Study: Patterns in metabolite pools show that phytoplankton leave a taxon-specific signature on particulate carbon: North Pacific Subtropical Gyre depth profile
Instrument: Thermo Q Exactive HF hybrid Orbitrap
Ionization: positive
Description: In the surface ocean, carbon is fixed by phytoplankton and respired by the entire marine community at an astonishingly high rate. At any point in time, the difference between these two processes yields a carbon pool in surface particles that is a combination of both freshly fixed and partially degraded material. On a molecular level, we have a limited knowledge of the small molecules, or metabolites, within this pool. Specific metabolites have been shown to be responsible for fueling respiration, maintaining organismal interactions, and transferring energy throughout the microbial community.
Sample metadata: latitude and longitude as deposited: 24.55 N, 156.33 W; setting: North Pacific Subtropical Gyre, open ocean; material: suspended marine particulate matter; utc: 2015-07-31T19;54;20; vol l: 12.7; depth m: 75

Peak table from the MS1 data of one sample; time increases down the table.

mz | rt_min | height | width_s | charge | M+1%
105.066 | 3.03 | 6.4e4 | 128 | - | -
186.124 | 3.03 | 5.8e4 | 118 | - | -
213.135 | 3.03 | 4.5e4 | 40 | - | -
243.183 | 3.03 | 4.4e4 | 3 | - | -
274.090 | 3.03 | 4.1e4 | 4 | - | -
91.028 | 3.03 | 4.0e4 | 3 | - | -
214.901 | 3.03 | 7.2e4 | 3 | - | -
213.283 | 3.03 | 6.9e4 | 3 | - | -
137.107 | 3.03 | 5.0e4 | 64 | - | -
144.138 | 3.03 | 4.7e4 | 38 | - | -
216.096 | 3.04 | 2.3e5 | 15 | - | -
159.030 | 3.04 | 1.2e5 | 139 | - | -
171.101 | 3.04 | 5.9e4 | 2 | - | -
142.996 | 3.04 | 5.8e4 | 55 | - | -
148.080 | 3.04 | 5.5e4 | 82 | - | -
175.535 | 3.04 | 4.0e4 | 10 | - | -
119.045 | 3.05 | 6.7e4 | 150 | - | -
289.128 | 3.05 | 5.3e4 | 7 | - | -
145.061 | 3.05 | 2.7e5 | 137 | - | -
145.097 | 3.05 | 2.3e5 | 151 | - | -
132.085 | 3.05 | 2.1e5 | 149 | - | -
102.067 | 3.05 | 1.3e5 | 157 | - | -
226.975 | 3.05 | 8.8e4 | 107 | - | -
173.092 | 3.05 | 8.8e4 | 134 | - | -
161.092 | 3.05 | 8.4e4 | 156 | - | -
184.540 | 3.05 | 5.7e4 | 8 | - | -
222.706 | 3.05 | 5.0e4 | 37 | - | -
102.055 | 3.06 | 6.7e5 | 170 | - | -
143.101 | 3.06 | 5.8e4 | 146 | - | -
168.565 | 3.06 | 5.0e4 | 3 | - | -
99.014 | 3.06 | 4.9e4 | 22 | - | -
213.077 | 3.06 | 3.9e4 | 18 | - | -
107.071 | 3.06 | 3.7e5 | 11 | - | -
180.159 | 3.06 | 3.2e5 | 6 | - | -
171.102 | 3.06 | 8.5e4 | 9 | - | -
199.097 | 3.06 | 4.2e4 | 29 | - | -
99.513 | 3.07 | 5.1e4 | 20 | - | -
111.969 | 3.08 | 7.2e4 | 168 | - | -
180.096 | 3.08 | 6.0e4 | 141 | - | -
812.140 | 3.08 | 3.9e4 | 47 | - | -
217.089 | 3.09 | 2.6e5 | 154 | - | -
161.056 | 3.09 | 8.4e4 | 125 | - | -
299.258 | 3.09 | 4.5e4 | 34 | - | -
277.098 | 3.09 | 4.5e4 | 3 | - | -
118.062 | 3.09 | 4.1e4 | 8 | - | -
217.107 | 3.09 | 4.0e4 | 3 | - | -
214.064 | 3.09 | 8.1e4 | 14 | - | -
273.127 | 3.09 | 7.4e4 | 107 | - | -
354.033 | 3.09 | 4.2e4 | 11 | - | -
109.029 | 3.10 | 4.2e5 | 2 | - | -
141.047 | 3.10 | 2.4e5 | 7 | - | -
96.045 | 3.10 | 2.0e5 | 3 | - | -
126.055 | 3.10 | 1.9e5 | 1 | - | -
115.039 | 3.10 | 1.8e5 | 2 | - | -
140.071 | 3.10 | 5.4e4 | 9 | - | -
136.076 | 3.10 | 5.2e4 | 16 | - | -
158.081 | 3.10 | 4.1e4 | 6 | - | -
97.515 | 3.10 | 4.0e4 | 18 | - | -
189.135 | 3.10 | 7.8e4 | 86 | - | -
132.077 | 3.11 | 1.0e5 | 88 | - | -
151.071 | 3.11 | 4.1e4 | 24 | - | -
155.093 | 3.11 | 1.5e5 | 168 | - | -
186.087 | 3.11 | 1.5e5 | 106 | - | -
95.061 | 3.11 | 1.3e5 | 180 | - | -
146.092 | 3.11 | 1.2e5 | 137 | - | -
185.140 | 3.11 | 9.5e4 | 145 | - | -
175.071 | 3.11 | 8.9e4 | 65 | - | -
172.072 | 3.11 | 7.2e4 | 154 | - | -
177.087 | 3.11 | 7.1e4 | 121 | - | -
222.098 | 3.11 | 5.3e4 | 4 | - | -
190.119 | 3.11 | 5.2e4 | 119 | - | -
157.061 | 3.11 | 4.3e4 | 62 | - | -
153.102 | 3.11 | 4.1e4 | 14 | - | -
117.074 | 3.11 | 4.0e4 | 2 | - | -
110.522 | 3.12 | 1.9e5 | 3 | - | -
188.103 | 3.12 | 1.3e5 | 144 | - | -
160.072 | 3.12 | 5.5e4 | 138 | - | -
171.076 | 3.12 | 5.5e4 | 121 | - | -
175.108 | 3.12 | 4.9e4 | 22 | - | -
457.112 | 3.12 | 4.7e4 | 2 | - | -
214.900 | 3.12 | 6.8e4 | 19 | - | -
217.107 | 3.14 | 4.1e4 | 2 | - | -
174.087 | 3.15 | 1.1e5 | 146 | - | -
159.102 | 3.15 | 9.9e4 | 3 | - | -
207.159 | 3.15 | 6.7e4 | 4 | - | -
137.133 | 3.15 | 4.5e4 | 4 | - | -
274.122 | 3.15 | 4.4e4 | 2 | - | -
196.126 | 3.15 | 4.2e4 | 5 | - | -
223.097 | 3.15 | 4.0e4 | 8 | - | -
115.076 | 3.15 | 1.0e5 | 114 | - | -
143.045 | 3.15 | 7.3e4 | 158 | - | -
154.098 | 3.16 | 1.6e5 | 171 | - | -
168.113 | 3.16 | 1.5e5 | 142 | - | -
162.087 | 3.16 | 6.6e4 | 150 | - | -
131.118 | 3.16 | 5.2e4 | 128 | - | -
439.102 | 3.16 | 8.1e4 | 3 | - | -
274.090 | 3.16 | 4.1e4 | 3 | - | -
217.107 | 3.17 | 4.7e4 | 4 | - | -
148.019 | 3.17 | 4.6e4 | 89 | - | -
163.071 | 3.18 | 1.9e5 | 136 | - | -
221.170 | 3.20 | 5.0e4 | 6 | - | -
334.140 | 3.21 | 6.4e4 | 6 | - | -
199.133 | 3.21 | 4.7e4 | 54 | - | -
197.103 | 3.22 | 2.7e5 | 163 | - | -
166.098 | 3.22 | 1.1e5 | 163 | - | -
399.347 | 3.22 | 4.1e4 | 92 | - | -
354.033 | 3.22 | 4.0e4 | 5 | - | -
100.087 | 3.22 | 6.4e5 | 177 | - | -
116.082 | 3.22 | 3.4e5 | 181 | - | -
170.093 | 3.22 | 2.9e5 | 157 | - | -
129.102 | 3.22 | 2.9e5 | 159 | - | -
156.113 | 3.22 | 1.1e5 | 167 | - | -
211.119 | 3.22 | 7.4e4 | 154 | - | -
132.113 | 3.22 | 7.0e4 | 109 | - | -
171.102 | 3.22 | 5.1e4 | 2 | - | -
184.072 | 3.22 | 4.3e4 | 20 | - | -
216.095 | 3.23 | 2.0e5 | 3 | - | -
200.103 | 3.23 | 4.2e4 | 39 | - | -
393.153 | 3.24 | 3.9e4 | 3 | - | -
118.062 | 3.25 | 4.1e4 | 7 | - | -
112.967 | 3.25 | 6.6e4 | 208 | - | -
120.056 | 3.25 | 4.4e4 | 139 | - | -
216.095 | 3.26 | 1.7e5 | 6 | - | -
98.048 | 3.26 | 4.6e4 | 21 | - | -
141.047 | 3.26 | 2.3e5 | 1 | - | -
145.050 | 3.26 | 8.8e4 | 2 | - | -
230.065 | 3.26 | 4.5e4 | 135 | - | -
232.120 | 3.26 | 4.5e4 | 6 | - | -
113.108 | 3.28 | 5.5e5 | 169 | 1 | 8
144.113 | 3.28 | 4.2e5 | 165 | 1 | 8
123.044 | 3.28 | 9.0e4 | 8 | - | -
171.102 | 3.28 | 5.9e4 | 4 | - | -
115.087 | 3.29 | 3.8e5 | 179 | - | -
123.092 | 3.29 | 5.1e4 | 95 | - | -
130.134 | 3.29 | 1.7e5 | 179 | - | -
92.035 | 3.29 | 1.2e5 | 144 | - | -
125.108 | 3.29 | 4.8e4 | 106 | - | -
141.047 | 3.31 | 2.8e5 | 1 | - | -
171.102 | 3.31 | 5.6e4 | 3 | - | -
436.343 | 3.31 | 4.1e4 | 8 | - | -
216.096 | 3.32 | 1.7e5 | 8 | - | -
225.991 | 3.33 | 4.2e4 | 68 | - | -
313.128 | 3.34 | 4.2e4 | 5 | - | -
214.115 | 3.34 | 6.1e4 | 2 | - | -
138.085 | 3.34 | 5.2e4 | 4 | - | -
142.051 | 3.34 | 4.2e4 | 6 | - | -
129.128 | 3.35 | 6.5e4 | 10 | - | -
175.097 | 3.35 | 4.6e4 | 3 | - | -
94.546 | 3.36 | 1.8e5 | 6 | - | -
180.574 | 3.36 | 4.3e4 | 2 | - | -
171.102 | 3.37 | 5.1e4 | 3 | - | -
195.025 | 3.37 | 4.9e4 | 6 | - | -
109.029 | 3.37 | 7.0e5 | 1 | - | -
141.047 | 3.37 | 5.5e5 | 1 | 1 | 14
129.055 | 3.37 | 5.4e5 | 3 | - | -
113.060 | 3.37 | 4.5e5 | 1 | - | -
99.045 | 3.37 | 4.4e5 | 1 | - | -
126.055 | 3.37 | 3.5e5 | 1 | - | -
115.039 | 3.37 | 3.4e5 | 2 | - | -
110.060 | 3.37 | 3.3e5 | 1 | - | -
96.045 | 3.37 | 2.4e5 | 1 | - | -
111.056 | 3.37 | 2.3e5 | 169 | - | -
113.024 | 3.37 | 2.1e5 | 1 | - | -
112.076 | 3.37 | 2.0e5 | 6 | - | -
145.050 | 3.37 | 1.8e5 | 2 | - | -
112.040 | 3.37 | 1.1e5 | 8 | - | -
138.055 | 3.37 | 8.3e4 | 6 | - | -
142.086 | 3.37 | 7.8e4 | 121 | - | -
139.087 | 3.37 | 5.8e4 | 148 | - | -
132.102 | 3.37 | 5.8e4 | 37 | - | -
153.066 | 3.37 | 5.8e4 | 105 | - | -
151.075 | 3.37 | 5.2e4 | 55 | - | -
158.081 | 3.37 | 4.5e4 | 2 | - | -
169.097 | 3.37 | 4.3e4 | 4 | - | -
137.071 | 3.37 | 3.9e4 | 1 | - | -
200.991 | 3.38 | 4.5e4 | 21 | - | -
141.051 | 3.39 | 5.9e5 | 6 | - | -
95.044 | 3.39 | 2.4e5 | 6 | - | -
152.036 | 3.39 | 2.4e5 | 7 | - | -
192.062 | 3.39 | 2.3e5 | 6 | - | -
143.049 | 3.39 | 9.8e4 | 4 | - | -
217.105 | 3.39 | 7.4e4 | 7 | - | -
184.030 | 3.39 | 4.8e4 | 2 | - | -
159.017 | 3.39 | 4.3e4 | 4 | - | -
216.095 | 3.40 | 1.6e5 | 13 | - | -
167.093 | 3.40 | 6.8e4 | 51 | - | -
165.091 | 3.40 | 4.2e4 | 16 | - | -
150.103 | 3.41 | 2.4e5 | 163 | - | -
114.103 | 3.41 | 8.2e4 | 146 | - | -
178.109 | 3.41 | 5.3e4 | 117 | - | -
250.051 | 3.41 | 3.9e4 | 16 | - | -
173.117 | 3.41 | 9.2e4 | 3 | - | -
159.102 | 3.41 | 4.3e4 | 4 | - | -
182.033 | 3.42 | 1.1e5 | 6 | - | -
164.921 | 3.42 | 8.3e4 | 5 | - | -
142.052 | 3.42 | 5.8e4 | 3 | - | -
137.096 | 3.42 | 4.5e4 | 11 | - | -
181.050 | 3.43 | 8.6e4 | 7 | - | -
142.134 | 3.43 | 6.3e4 | 56 | - | -
214.115 | 3.43 | 5.0e4 | 2 | - | -
103.032 | 3.43 | 4.6e4 | 12 | - | -
169.109 | 3.44 | 9.8e4 | 66 | - | -
167.027 | 3.44 | 5.5e4 | 4 | - | -
240.181 | 3.44 | 4.1e4 | 36 | - | -
163.039 | 3.44 | 5.3e5 | 6 | 1 | 10
99.014 | 3.44 | 5.0e4 | 17 | - | -
210.019 | 3.45 | 4.9e4 | 57 | - | -
107.061 | 3.47 | 8.9e4 | 165 | - | -
206.140 | 3.47 | 6.3e4 | 53 | - | -
115.051 | 3.48 | 5.7e5 | 203 | - | -
130.098 | 3.48 | 3.2e5 | 172 | - | -
152.118 | 3.48 | 1.9e5 | 167 | - | -
216.096 | 3.48 | 1.7e5 | 12 | - | -
141.085 | 3.48 | 7.5e4 | 164 | - | -
185.103 | 3.48 | 5.9e4 | 159 | - | -
201.135 | 3.48 | 4.2e4 | 23 | - | -
200.038 | 3.48 | 1.9e5 | 1 | - | -
154.061 | 3.48 | 5.8e4 | 141 | - | -
195.138 | 3.48 | 4.3e4 | 81 | - | -
189.149 | 3.48 | 4.2e4 | 7 | - | -
134.064 | 3.48 | 4.2e4 | 73 | - | -
129.122 | 3.49 | 6.7e4 | 100 | - | -
313.144 | 3.49 | 4.3e4 | 39 | - | -
99.513 | 3.49 | 4.1e4 | 7 | - | -
433.030 | 3.50 | 2.3e5 | 51 | 2 | 32
156.077 | 3.52 | 2.5e5 | 176 | - | -
211.130 | 3.52 | 5.0e4 | 4 | - | -
171.138 | 3.53 | 3.3e5 | 4 | 1 | 13
138.066 | 3.53 | 2.4e5 | 188 | - | -
181.108 | 3.53 | 1.5e5 | 155 | - | -
142.061 | 3.53 | 1.1e5 | 169 | - | -
163.098 | 3.53 | 1.1e5 | 119 | - | -
168.077 | 3.53 | 9.9e4 | 165 | - | -
153.077 | 3.53 | 7.7e4 | 179 | - | -
158.129 | 3.53 | 5.5e4 | 122 | - | -
97.515 | 3.53 | 4.8e4 | 33 | - | -
213.283 | 3.53 | 4.0e4 | 10 | - | -
139.098 | 3.53 | 3.7e5 | 173 | 1 | 8
165.114 | 3.53 | 2.7e5 | 162 | - | -
214.115 | 3.53 | 6.9e4 | 18 | - | -
200.991 | 3.53 | 4.9e4 | 5 | - | -
99.092 | 3.54 | 5.0e5 | 167 | - | -
109.076 | 3.54 | 4.8e5 | 183 | 1 | 8
141.047 | 3.54 | 5.0e5 | 2 | - | -
137.082 | 3.54 | 2.9e5 | 184 | - | -
183.124 | 3.54 | 1.6e5 | 160 | - | -
148.087 | 3.54 | 4.8e4 | 95 | - | -
418.553 | 3.55 | 1.1e5 | 5 | - | -
125.091 | 3.55 | 1.0e5 | 155 | - | -
167.129 | 3.55 | 3.7e5 | 131 | - | -
112.087 | 3.56 | 3.1e5 | 184 | - | -
144.077 | 3.56 | 1.9e5 | 175 | - | -
154.134 | 3.56 | 1.0e5 | 162 | - | -
169.145 | 3.56 | 1.9e5 | 167 | - | -
101.108 | 3.57 | 8.4e4 | 143 | - | -
127.106 | 3.58 | 1.7e5 | 175 | - | -
271.118 | 3.58 | 4.8e4 | 12 | - | -
200.991 | 3.58 | 4.7e4 | 5 | - | -
135.117 | 3.59 | 3.9e4 | 9 | - | -
171.102 | 3.59 | 5.2e4 | 7 | - | -
151.098 | 3.60 | 8.2e4 | 66 | - | -
111.081 | 3.60 | 4.4e4 | 7 | - | -
122.072 | 3.60 | 4.1e5 | 194 | - | -
153.114 | 3.60 | 1.1e5 | 81 | - | -
208.156 | 3.60 | 4.3e4 | 43 | - | -
273.167 | 3.61 | 2.2e5 | 9 | 1 | 15
296.243 | 3.61 | 8.2e4 | 8 | - | -
181.050 | 3.61 | 4.8e4 | 4 | - | -
240.181 | 3.61 | 4.1e4 | 99 | - | -
251.185 | 3.62 | 3.2e5 | 8 | - | -
138.103 | 3.62 | 3.1e5 | 122 | - | -
132.102 | 3.62 | 4.9e4 | 9 | - | -
436.343 | 3.62 | 4.2e4 | 160 | - | -
128.082 | 3.63 | 2.8e5 | 178 | - | -
432.281 | 3.63 | 1.5e5 | 4 | 1 | 19
140.118 | 3.63 | 1.4e5 | 107 | - | -
171.102 | 3.63 | 4.7e4 | 2 | - | -
415.254 | 3.63 | 4.6e4 | 3 | - | -
100.051 | 3.63 | 9.0e4 | 216 | - | -
111.044 | 3.64 | 2.6e5 | 1 | - | -
109.065 | 3.64 | 4.2e4 | 7 | - | -
141.051 | 3.65 | 7.1e5 | 1 | - | -
180.073 | 3.65 | 6.5e5 | 8 | - | -
95.044 | 3.65 | 5.5e5 | 1 | - | -
192.062 | 3.65 | 4.0e5 | 1 | - | -
152.036 | 3.65 | 3.8e5 | 1 | - | -
182.033 | 3.65 | 2.2e5 | 1 | - | -
128.020 | 3.65 | 2.1e5 | 1 | - | -
165.068 | 3.65 | 1.6e5 | 9 | - | -
114.559 | 3.65 | 1.4e5 | 1 | - | -
100.025 | 3.65 | 1.1e5 | 2 | - | -
169.046 | 3.65 | 1.1e5 | 1 | - | -
143.049 | 3.65 | 9.8e4 | 3 | - | -
110.009 | 3.65 | 9.6e4 | 2 | - | -
217.105 | 3.65 | 5.9e4 | 13 | - | -
164.921 | 3.65 | 5.4e4 | 6 | - | -
250.051 | 3.65 | 4.7e4 | 3 | - | -
171.101 | 3.65 | 4.4e4 | 1 | - | -
111.021 | 3.66 | 4.0e5 | 50 | - | -
136.087 | 3.66 | 1.2e5 | 118 | - | -
141.114 | 3.66 | 9.7e4 | 170 | - | -
171.124 | 3.66 | 6.4e4 | 101 | - | -
183.088 | 3.66 | 5.0e4 | 110 | - | -
111.522 | 3.66 | 4.1e4 | 23 | - | -
299.258 | 3.67 | 4.3e4 | 73 | - | -
222.707 | 3.67 | 4.1e4 | 15 | - | -
189.959 | 3.67 | 3.9e4 | 4 | - | -
200.991 | 3.68 | 5.1e4 | 4 | - | -
215.164 | 3.68 | 4.3e4 | 20 | - | -
195.088 | 3.70 | 3.3e5 | 239 | 1 | 10
171.102 | 3.70 | 6.2e4 | 3 | - | -
129.055 | 3.70 | 6.1e5 | 3 | - | -
115.039 | 3.70 | 5.9e5 | 1 | - | -
123.056 | 3.70 | 5.7e5 | 1 | - | -
99.045 | 3.70 | 5.4e5 | 1 | - | -
109.029 | 3.70 | 5.4e5 | 2 | - | -
231.116 | 3.70 | 4.3e5 | 1 | - | -
126.055 | 3.70 | 4.2e5 | 1 | - | -
113.024 | 3.70 | 2.7e5 | 1 | - | -
110.060 | 3.70 | 2.4e5 | 1 | - | -
96.045 | 3.70 | 2.1e5 | 1 | - | -
128.071 | 3.70 | 1.5e5 | 1 | - | -
155.070 | 3.70 | 1.0e5 | 1 | - | -
144.066 | 3.70 | 9.7e4 | 2 | - | -
132.102 | 3.70 | 7.8e4 | 2 | - | -
153.066 | 3.70 | 5.1e4 | 6 | - | -
199.133 | 3.70 | 4.3e4 | 14 | - | -
446.260 | 3.71 | 6.6e4 | 3 | - | -
216.095 | 3.72 | 1.2e5 | 14 | - | -
421.205 | 3.72 | 1.2e5 | 3 | - | -
399.223 | 3.72 | 9.8e4 | 3 | - | -
200.991 | 3.72 | 5.3e4 | 2 | - | -
171.100 | 3.72 | 4.1e4 | 15 | - | -
416.249 | 3.73 | 2.0e5 | 3 | - | -
444.281 | 3.73 | 7.6e4 | 3 | - | -
217.107 | 3.74 | 5.5e5 | 2 | 1 | 11
239.089 | 3.74 | 2.8e5 | 4 | - | -
262.165 | 3.74 | 1.1e5 | 4 | - | -
171.102 | 3.74 | 5.2e4 | 19 | - | -
142.051 | 3.74 | 4.4e4 | 3 | - | -
234.134 | 3.74 | 1.0e5 | 3 | - | -
173.081 | 3.74 | 9.3e4 | 5 | - | -
375.163 | 3.75 | 2.4e5 | 3 | 1 | 16
217.107 | 3.75 | 3.8e5 | 2 | 1 | 16
370.207 | 3.75 | 2.5e5 | 3 | 1 | 14
398.239 | 3.75 | 1.8e5 | 3 | - | -
335.170 | 3.75 | 1.2e5 | 3 | - | -
279.170 | 3.75 | 6.1e4 | 4 | - | -
200.991 | 3.76 | 4.8e4 | 2 | - | -
123.045 | 3.76 | 4.0e4 | 20 | - | -
200.991 | 3.78 | 6.6e4 | 3 | - | -
94.546 | 3.79 | 1.4e5 | 10 | - | -
366.213 | 3.84 | 6.2e4 | 3 | - | -
338.181 | 3.84 | 4.5e4 | 4 | - | -
156.991 | 3.85 | 2.0e5 | 53 | - | -
343.137 | 3.85 | 5.8e4 | 4 | - | -
375.163 | 3.86 | 9.4e4 | 3 | - | -
370.207 | 3.86 | 1.2e5 | 3 | - | -
398.239 | 3.86 | 9.4e4 | 3 | - | -
335.170 | 3.86 | 6.8e4 | 3 | - | -
151.092 | 3.87 | 6.3e4 | 5 | - | -
170.118 | 3.89 | 1.5e5 | 4 | - | -
233.186 | 3.89 | 8.3e4 | 5 | - | -
216.096 | 3.90 | 1.3e5 | 15 | - | -
136.062 | 3.90 | 6.5e5 | 2 | - | -
141.047 | 3.90 | 2.3e5 | 2 | - | -
188.128 | 3.90 | 1.3e5 | 4 | - | -
145.050 | 3.90 | 5.1e4 | 4 | - | -
195.050 | 3.90 | 3.9e4 | 6 | - | -
142.123 | 3.91 | 9.7e4 | 10 | - | -
146.060 | 3.93 | 2.1e5 | 4 | - | -
152.017 | 3.93 | 7.8e4 | 8 | - | -
183.078 | 3.93 | 5.4e4 | 7 | - | -
172.133 | 3.93 | 1.4e5 | 10 | - | -
111.522 | 3.93 | 3.9e4 | 17 | - | -
123.046 | 3.96 | 4.9e4 | 10 | - | -
214.064 | 3.96 | 4.7e4 | 34 | - | -
111.081 | 3.97 | 4.1e4 | 9 | - | -
217.155 | 3.97 | 3.9e4 | 3 | - | -
287.149 | 3.97 | 1.3e5 | 3 | - | -
350.218 | 3.98 | 1.7e5 | 3 | 1 | 21
231.116 | 3.98 | 3.5e5 | 1 | - | -
322.186 | 3.98 | 4.7e4 | 3 | - | -
213.019 | 3.98 | 4.5e4 | 2 | - | -
173.117 | 3.98 | 4.0e4 | 17 | - | -
327.141 | 3.98 | 3.9e4 | 3 | - | -
290.160 | 3.99 | 5.0e4 | 2 | - | -
111.081 | 4.00 | 4.1e4 | 2 | - | -
342.153 | 4.01 | 2.3e5 | 3 | 1 | 16
216.095 | 4.01 | 1.0e5 | 12 | - | -
320.171 | 4.02 | 4.9e5 | 3 | 1 | 14
365.229 | 4.02 | 6.0e4 | 3 | - | -
110.072 | 4.03 | 1.7e5 | 132 | - | -
212.118 | 4.05 | 5.0e5 | 4 | 1 | 12
111.021 | 4.07 | 4.2e5 | 23 | - | -
111.044 | 4.08 | 2.3e5 | 2 | - | -
164.921 | 4.08 | 4.4e4 | 2 | - | -
196.126 | 4.08 | 3.9e4 | 34 | - | -
126.055 | 4.09 | 1.1e5 | 2 | - | -
145.050 | 4.09 | 7.0e4 | 2 | - | -
